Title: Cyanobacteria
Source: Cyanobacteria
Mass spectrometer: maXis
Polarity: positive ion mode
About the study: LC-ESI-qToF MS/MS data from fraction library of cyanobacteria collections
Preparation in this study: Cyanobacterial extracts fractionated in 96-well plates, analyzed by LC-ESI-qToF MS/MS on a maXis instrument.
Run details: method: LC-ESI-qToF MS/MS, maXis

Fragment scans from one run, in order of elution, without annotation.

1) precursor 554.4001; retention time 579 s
551.346/1000 552.605/847 552.353/593 552.380/542 551.886/535 551.642/478 543.396/472 550.628/395 475.105/370 530.995/363 276.158/357 424.307/350 528.993/350 214.158/344 519.521/331 552.415/312 551.831/306 528.500/299

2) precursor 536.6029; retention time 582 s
284.294/1000 282.313/750 533.365/685 532.853/468 481.254/436 534.381/411 264.271/395 533.852/379 271.285/371 447.102/371 268.956/339 103.038/331 399.810/331 404.911/315 508.544/307 237.234/290 250.877/290 534.330/290

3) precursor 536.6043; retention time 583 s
284.298/1000 424.475/443 533.357/443 282.310/426 469.263/417 533.792/417 327.194/409 427.247/400 340.358/391 532.866/391 268.966/382 465.206/356 466.207/356 107.970/348 258.186/348 498.270/339 477.167/322 265.965/313

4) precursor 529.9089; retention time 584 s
329.234/1000 528.398/813 288.147/725 465.220/703 166.096/626 527.383/582 514.403/560 433.236/549 521.358/549 362.921/527 188.106/516 211.245/516 521.859/516 380.818/494 232.134/483 254.144/483 311.846/483 320.177/483

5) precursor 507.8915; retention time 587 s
282.313/1000 254.144/904 373.211/884 492.547/702 471.099/663 504.848/586 481.271/509 232.121/500 341.338/500 447.156/490 177.114/481 500.352/471 166.096/462 306.897/452 320.262/452 414.809/442 496.858/442 457.257/432

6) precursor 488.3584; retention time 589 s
485.279/1000 485.378/783 485.786/707 352.906/603 218.917/594 210.116/585 281.942/519 362.220/500 478.851/490 432.383/481 477.834/481 448.187/472 486.502/462 364.161/434 486.355/434 252.259/425 311.291/415 317.207/415

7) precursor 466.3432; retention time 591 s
463.276/1000 463.307/703 265.969/678 463.179/587 463.776/587 309.132/463 195.138/455 464.315/455 115.110/446 361.164/421 301.020/413 155.114/380 275.160/380 463.834/355 169.092/347 155.137/322 192.181/322 455.833/322

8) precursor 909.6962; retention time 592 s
226.951/1000 362.922/451 907.577/370 498.895/327 162.994/321 158.965/278 158.997/278 771.856/278 184.023/272 243.947/272 368.955/272 469.927/265 297.004/253 430.917/253 852.509/253 135.001/247 360.015/241 772.871/235

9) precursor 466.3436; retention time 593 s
463.779/1000 463.292/381 430.837/324 155.141/301 347.173/283 269.802/260 328.845/260 283.270/237 405.255/231 393.188/220 223.094/214 158.960/208 464.286/208 464.320/208 189.018/202 265.956/202 265.991/202 295.213/202

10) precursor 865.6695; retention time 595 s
226.952/1000 174.013/925 431.171/850 458.909/791 331.223/761 480.568/761 560.867/746 471.874/731 861.551/731 135.017/716 588.838/716 172.114/701 371.884/701 353.901/686 592.795/686 187.920/656 502.873/656 798.887/642

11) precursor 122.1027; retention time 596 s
107.072/1000 106.065/549 108.078/413 49.938/184 74.104/169 103.956/165 105.952/154 103.922/150 102.090/147 109.077/143 104.957/139 116.975/139

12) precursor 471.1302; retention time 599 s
172.115/1000 469.292/671 469.259/569 468.536/458 200.954/430 265.961/389 286.037/356 116.048/324 221.987/278 468.295/278 188.097/255 226.943/236 135.003/232 434.260/232 270.015/227 320.747/222 421.283/222 427.831/218

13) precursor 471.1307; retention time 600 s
172.113/1000 116.053/829 226.952/568 469.292/466 469.386/466 417.262/363 305.124/349 135.001/315 233.929/301 270.980/294 173.111/288 271.151/288 468.254/281 133.976/274 230.977/267 469.198/260 288.029/246 286.031/226

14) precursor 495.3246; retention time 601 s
226.952/1000 455.115/375 363.198/332 493.395/294 460.817/283 290.910/272 122.097/266 493.208/261 456.109/256 464.275/256 469.103/245 493.563/217 315.833/212 492.287/212 221.110/207 284.138/207 349.278/207 156.946/196

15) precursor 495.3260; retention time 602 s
226.952/1000 158.965/462 493.776/292 184.069/281 294.926/275 455.136/275 244.022/257 481.363/257 493.309/252 475.395/246 492.296/246 470.850/240 378.871/234 222.144/222 309.164/222 479.330/222 478.498/211 232.977/205

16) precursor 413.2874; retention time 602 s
371.172/1000 343.128/931 411.755/835 411.468/794 187.931/712 233.184/685 301.137/603 372.887/589 116.052/575 410.754/575 344.224/534 410.468/534 207.160/521 277.913/521 411.186/493 411.328/493 411.257/411

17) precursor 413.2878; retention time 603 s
302.143/1000 371.165/760 301.140/579 267.270/471 411.189/438 349.178/430 273.032/422 270.250/397 158.962/388 109.101/372 184.888/355 295.151/355 189.016/347 411.345/339 303.133/331 345.044/314 411.262/306 172.110/298

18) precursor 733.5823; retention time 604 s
447.905/1000 312.018/903 226.952/854 352.892/823 158.971/758 239.966/742 272.972/725 305.170/725 373.225/725 597.816/725 413.263/694 304.170/677 430.912/677 462.917/677 514.995/677 301.137/661 500.347/661 395.148/645

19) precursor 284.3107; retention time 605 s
50.059/1000 205.988/967 282.082/767 149.133/700 282.273/667 244.887/633

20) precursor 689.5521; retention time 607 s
150.127/1000 418.938/840 447.904/700 687.477/690 687.376/670 418.867/610 158.013/580 272.080/560 226.946/530 474.832/530 306.113/520 556.897/520 305.132/510 341.321/510 624.773/510 184.104/500 340.326/490 687.523/480

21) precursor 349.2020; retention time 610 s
197.195/1000 231.909/967 172.794/883 347.132/883 281.255/800 157.141/766 318.165/766 296.363/733 291.192/700 155.028/683 222.082/683 304.253/666 282.962/650 305.260/650 345.118/650 346.217/650 347.251/617 227.950/600

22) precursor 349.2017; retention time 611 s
347.167/1000 318.168/811 347.226/703 333.201/689 156.946/635 215.056/581 347.198/568 226.942/554 228.161/554 129.985/527 307.260/527 197.201/514 331.151/486 334.262/486 289.121/473 347.129/473

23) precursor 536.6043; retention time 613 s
284.288/1000 235.139/738 533.847/702 533.348/690 371.159/678 322.238/631 285.293/607 306.911/595 130.159/571 312.331/571 503.311/571 532.358/571 116.101/548 534.352/548 123.090/536 184.096/524 453.787/524 265.959/512

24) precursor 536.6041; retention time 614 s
282.313/1000 284.290/677 336.921/496 533.851/425 231.086/394 243.121/378 314.339/378 520.178/378 135.010/370 405.840/370 533.396/370 225.221/354 270.329/354 403.902/347 534.836/347 202.903/339 265.959/339 286.306/339

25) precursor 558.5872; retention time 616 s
430.905/1000 556.435/600 270.977/315 341.288/315 553.178/309 362.922/303 222.138/297 388.244/297 221.139/291 269.890/285 173.079/279 357.147/279 437.172/279 489.949/279 163.131/273 288.925/267 301.227/260 463.272/260

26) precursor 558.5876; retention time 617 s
270.967/1000 555.379/929 226.952/886 108.085/857 231.074/843 356.035/800 533.976/786 217.976/771 288.926/771 513.618/743 523.310/714 172.115/686 298.202/686 131.852/657 514.372/657 137.104/643 203.973/643 527.324/643

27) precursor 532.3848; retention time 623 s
530.519/1000 529.548/817 432.276/747 282.296/719 529.387/719 240.275/704 529.820/690 336.792/648 478.533/648 529.296/634 159.965/620 226.952/620 428.268/620 221.134/606 331.119/592 366.253/592 254.245/549 301.210/549

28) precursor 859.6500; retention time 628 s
441.296/1000 442.300/356 443.300/142 226.955/79 583.877/73 456.169/68 135.003/66 315.160/63 258.269/62 158.965/61 381.296/61 516.333/56 340.359/54 447.906/54 436.956/52 228.955/51 464.851/51 365.135/50

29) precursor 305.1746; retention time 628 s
303.102/1000 303.138/844 149.019/505 238.917/437 252.870/417 287.095/417 188.207/369 303.019/359 179.066/350 259.092/340

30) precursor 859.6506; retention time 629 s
441.296/1000 442.298/248 226.950/117 362.926/101 315.163/88 583.877/60 443.301/57 447.900/54 566.886/47 674.956/44 396.875/42 150.129/41 189.010/41 372.146/41 439.284/41 522.824/41 250.887/39 442.857/37

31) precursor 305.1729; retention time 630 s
303.098/1000 106.899/825 291.797/809 265.136/778 219.990/746 286.249/667 91.059/587 302.250/587 212.232/556 303.152/556

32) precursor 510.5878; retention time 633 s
441.296/1000 442.299/256 507.799/197 508.543/197 508.334/182 508.580/158 226.949/117 508.310/89 471.107/85 507.336/84 230.237/83 492.547/78 198.043/76 443.305/73 94.067/67 133.102/67 508.296/67 507.298/66

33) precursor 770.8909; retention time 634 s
226.952/1000 634.878/317 566.890/271 498.899/216 702.873/187 362.924/171 441.293/148 352.212/113 660.824/109 200.950/105 392.877/101 414.786/101 357.890/99 158.967/97 338.116/97 397.339/97 652.827/95 636.879/93

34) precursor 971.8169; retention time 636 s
441.295/1000 226.949/362 442.299/187 430.916/141 553.459/111 558.564/96 362.924/87 439.281/87 566.901/87 702.859/87 443.307/86 554.457/81 634.885/81 838.832/70 291.903/68 420.897/67 461.049/67 482.310/67

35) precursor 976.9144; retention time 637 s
441.297/1000 226.949/281 442.303/227 430.915/184 362.927/127 443.299/115 158.966/101 634.890/101 315.155/86 973.674/79 248.956/63 256.966/63 559.560/63 688.570/63 498.896/61 347.894/59 566.901/58 770.861/58

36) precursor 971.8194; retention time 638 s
441.294/1000 226.951/374 442.300/313 553.461/161 554.457/137 362.925/136 770.849/136 702.865/94 634.874/81 558.556/77 243.945/73 566.891/70 430.916/65 694.867/64 968.684/62 200.950/60 559.427/60 459.926/59

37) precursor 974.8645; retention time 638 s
441.296/1000 442.300/332 226.951/227 362.928/188 430.912/179 553.460/179 702.867/103 443.293/93 498.901/93 838.851/76 972.542/70 906.828/65 814.826/62 294.961/61 556.428/57 329.235/56 507.939/56 770.843/56

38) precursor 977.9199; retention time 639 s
441.297/1000 226.950/439 442.298/366 362.918/164 702.853/136 929.634/104 158.964/103 189.084/91 294.946/91 242.928/83 329.257/83 789.291/83 293.922/81 420.888/80 503.937/78 558.558/78 566.969/75 353.057/74

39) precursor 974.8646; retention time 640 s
441.296/1000 442.298/375 226.953/291 430.913/143 553.457/140 315.158/100 362.927/97 471.109/80 265.957/75 158.964/71 702.854/70 558.578/64 554.451/59 770.862/55 443.308/53 400.901/49 175.956/48 574.862/46

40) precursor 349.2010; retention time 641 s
347.135/1000 160.136/708 139.115/443 282.247/434 122.101/406 214.080/406 307.269/406 330.128/406 140.098/397 239.992/397 308.157/397 203.099/368 331.163/368 209.994/358 346.796/358 158.116/349 266.050/349 347.201/321

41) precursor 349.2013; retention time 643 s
347.131/1000 347.214/437 324.139/391 236.931/383 281.258/375 347.292/359 265.966/344 192.101/305 242.096/305 167.108/297 170.121/297 291.189/297 197.198/289 347.259/289 160.133/234

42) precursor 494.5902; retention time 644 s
226.951/1000 455.312/494 456.309/353 362.935/305 491.237/249 437.258/245 434.249/219 457.123/212 134.999/201 463.274/197 493.008/197 125.023/193 270.326/186 492.747/186 393.327/175 487.909/164 290.911/156 428.207/156

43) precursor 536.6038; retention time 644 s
226.949/1000 284.295/963 265.967/948 122.094/852 285.294/518 267.100/459 401.946/422 336.201/407 220.930/363 282.307/363 455.311/363 533.364/363 509.308/348 286.300/333 150.127/326 336.919/326 454.509/326 534.597/326

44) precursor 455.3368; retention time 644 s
175.014/1000 320.862/931 452.526/876 184.886/726 453.210/726 196.972/616 390.204/616 452.806/616 453.538/616 315.151/602 239.015/561 289.079/561 371.153/561 109.141/548 385.138/534 329.138/520 397.232/520 453.352/520

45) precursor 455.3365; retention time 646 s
453.788/1000 413.262/814 254.294/797 184.890/763 225.111/763 385.175/763 217.163/712 353.110/712 372.972/712 413.163/712 311.180/695 453.161/695 320.221/661 329.177/644 452.276/644 453.308/644 270.316/610 372.181/610

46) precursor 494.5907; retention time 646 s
226.952/1000 455.315/992 456.315/372 491.295/238 491.363/222 172.139/218 426.163/207 167.013/203 373.207/203 382.195/199 492.294/188 417.242/176 374.804/172 456.103/172 242.286/165 259.127/165 457.156/165 157.991/161

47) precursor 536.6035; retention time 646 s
122.091/1000 284.294/933 133.084/638 533.370/588 336.950/479 453.254/454 467.244/437 379.918/429 285.299/412 333.943/395 101.058/378 150.127/378 127.149/370 335.833/370 112.012/361 300.986/361 247.128/353 439.744/353

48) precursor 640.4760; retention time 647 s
283.263/1000 638.464/810 226.952/524 441.304/483 471.095/483 638.614/436 108.079/429 223.098/429 630.012/429 383.893/422 569.303/422 285.277/374 289.233/374 301.725/334 603.905/320 439.873/306 158.970/300 226.987/292

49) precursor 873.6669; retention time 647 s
455.312/1000 441.297/918 456.319/430 442.304/360 226.950/343 362.924/208 457.264/191 430.913/169 158.964/163 443.334/157 471.105/117 566.886/117 457.314/110 159.970/106 484.994/106 400.902/100 401.946/100 847.782/99

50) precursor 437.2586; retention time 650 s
371.169/1000 237.998/477 357.152/415 333.223/400 434.336/369 214.255/354 320.863/354 232.974/339 325.218/315 434.198/315 254.868/308 337.396/308 366.193/292 394.892/292 394.244/285 417.055/277 149.022/231

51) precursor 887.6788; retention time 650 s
455.313/1000 456.321/414 226.950/235 441.295/156 158.962/152 471.287/93 270.968/92 67.921/82 457.315/82 315.159/79 750.930/73 325.053/72 495.565/72 469.299/69 474.330/69 294.933/67 130.987/66 559.550/66

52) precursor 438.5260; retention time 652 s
232.976/1000 92.128/697 287.169/697 400.125/618 270.968/592 372.181/579 316.149/566 435.336/566 214.267/553 304.983/553 399.191/540 226.942/526 357.145/526 395.204/526 149.019/513 219.212/513 209.954/487 216.920/487

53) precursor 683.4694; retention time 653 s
150.128/1000 243.948/748 311.292/697 598.326/636 298.966/606 679.445/545 305.122/535 681.424/535 226.947/525 183.066/515 262.963/515 447.898/485 612.543/485 356.261/465 389.281/465 133.981/455 266.125/455 362.925/455

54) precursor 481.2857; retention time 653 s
441.298/1000 442.304/359 413.272/102 251.158/81 478.304/81 443.305/74 291.234/73 149.024/70 167.049/70 441.214/70 283.173/68 314.079/68 343.192/68 462.405/68 87.048/67 284.286/67 324.160/65 277.105/62

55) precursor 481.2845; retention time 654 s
441.300/1000 442.299/464 299.131/113 220.061/100 478.351/93 189.016/90 312.077/82 478.247/78 294.131/77 268.093/75 440.261/75 158.965/73 439.230/73 309.346/70 415.276/70 150.131/68 234.033/68 315.152/68

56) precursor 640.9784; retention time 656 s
639.404/1000 283.258/364 226.950/228 284.271/186 117.092/108 430.945/106 638.469/100 300.040/99 265.966/97 371.158/95 133.084/90 451.472/88 573.178/88 638.591/88 555.372/86 516.405/84 638.436/84 188.065/81

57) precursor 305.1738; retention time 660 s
303.191/1000 265.165/531 244.075/494 300.013/469 303.152/444 303.099/407

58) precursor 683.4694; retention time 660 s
226.954/1000 311.292/460 151.128/434 681.418/409 297.282/404 679.474/364 447.903/359 613.331/323 193.206/308 136.115/303 172.115/303 507.495/288 150.126/283 284.285/283 681.382/268 52.943/263 241.928/253 306.169/253

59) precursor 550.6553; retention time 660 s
464.514/1000 243.940/943 481.252/678 130.161/655 289.064/632 153.052/609 166.083/598 119.958/552 226.949/552 252.886/540 400.399/540 419.220/540 298.347/529 343.111/529 441.297/529 547.424/517 486.934/506 309.129/494

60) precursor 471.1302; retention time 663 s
469.321/1000 172.113/668 469.388/600 129.987/377 265.961/364 158.961/282 428.277/273 286.051/245 200.946/241 468.301/236 173.125/227 333.953/209 404.924/209 268.963/205 116.051/200 435.240/195 337.860/191 122.092/177
